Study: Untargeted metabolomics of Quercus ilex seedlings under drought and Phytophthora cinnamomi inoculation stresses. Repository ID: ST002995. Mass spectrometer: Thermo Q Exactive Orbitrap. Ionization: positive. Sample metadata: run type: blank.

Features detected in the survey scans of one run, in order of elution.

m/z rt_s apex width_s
159.9682 709 4.2e5 8
74.0680 709 3.8e5 3
128.1431 709 3.8e5 15
210.0064 709 3.5e5 9
315.1774 709 3.4e5 7
164.9904 709 3.1e5 5
409.3093 710 1.5e6 2
142.1588 710 4.9e5 15
159.0155 710 1.0e6 6
356.8575 710 4.1e5 9
341.2658 710 4.0e5 3
249.1840 710 3.8e5 2
230.8893 710 3.7e5 3
243.1200 710 3.5e5 3
324.2163 710 4.8e5 6
174.0814 710 4.2e5 21
298.2817 710 3.2e5 2
241.1770 710 3.2e5 2
269.2083 711 3.7e5 6
322.8864 711 3.1e5 3
331.1581 711 4.5e5 4
242.8726 711 3.8e5 5
228.9779 711 3.0e5 2
566.8876 711 6.9e5 110
221.9377 711 4.2e5 21
167.0675 711 3.9e5 4
498.8495 711 3.6e5 9
424.8451 711 3.5e5 7
252.9166 711 4.2e5 13
156.0264 711 3.8e5 11
139.9876 711 3.3e5 4
214.9987 711 3.1e5 6
159.0154 712 9.9e5 2
293.9342 712 3.6e5 4
504.8662 712 3.0e5 2
162.0299 712 4.3e5 24
200.9734 712 3.8e5 7
316.2115 712 4.1e5 48
104.1067 712 3.8e5 3
116.9898 713 1.1e6 7
622.8408 713 4.8e5 50
133.9614 713 4.3e5 12
554.4616 713 4.1e5 10
127.0476 713 3.8e5 28
335.2551 713 3.7e5 4
266.9337 713 3.4e5 2
390.3698 713 8.5e5 2
241.1042 713 3.5e5 3
173.0356 713 3.0e5 3
498.9002 713 1.1e6 116
159.0154 713 9.3e5 2
235.0097 713 3.8e5 5
297.2398 713 3.6e5 4
136.0040 713 3.5e5 6
189.0430 713 2.9e5 2
201.0997 714 9.2e5 6
133.0290 714 7.2e5 9
159.9687 714 5.1e5 4
193.1309 714 4.6e5 3
101.0595 714 4.1e5 36
220.8906 714 4.0e5 11
165.0883 714 3.5e5 3
690.8276 714 3.2e5 1
201.1221 714 4.2e5 9
487.3596 714 3.8e5 8
389.2500 714 4.2e5 2
185.1063 714 3.7e5 4
130.0554 714 2.8e5 2
128.1431 715 4.1e5 4
113.0958 715 4.1e5 5
214.9881 715 3.8e5 14
114.0398 715 3.6e5 4
127.0726 715 4.3e5 66
267.1198 715 4.1e5 11
201.0999 715 8.8e5 15
253.1406 715 5.6e5 116
927.6916 715 5.4e5 16
174.0814 715 4.5e5 7
223.1300 715 4.0e5 6
356.8576 715 3.4e5 3
262.9921 716 5.4e5 108
164.1278 716 4.9e5 61
285.1670 716 3.2e5 2
684.2019 716 1.0e6 2
318.1178 716 4.4e5 42
74.0680 716 3.5e5 4
227.0885 716 4.4e5 14
324.2164 716 4.3e5 7
465.3906 717 4.9e5 2
267.1565 717 3.3e5 5
272.9440 717 8.4e5 112
133.0301 717 7.2e5 6
217.0680 717 3.8e5 13
124.9722 717 3.6e5 6
231.9637 717 3.4e5 3
173.0359 717 3.1e5 1
440.8684 717 7.0e5 108
241.1770 717 4.4e5 4
122.0809 717 3.7e5 11
278.8928 717 3.4e5 2
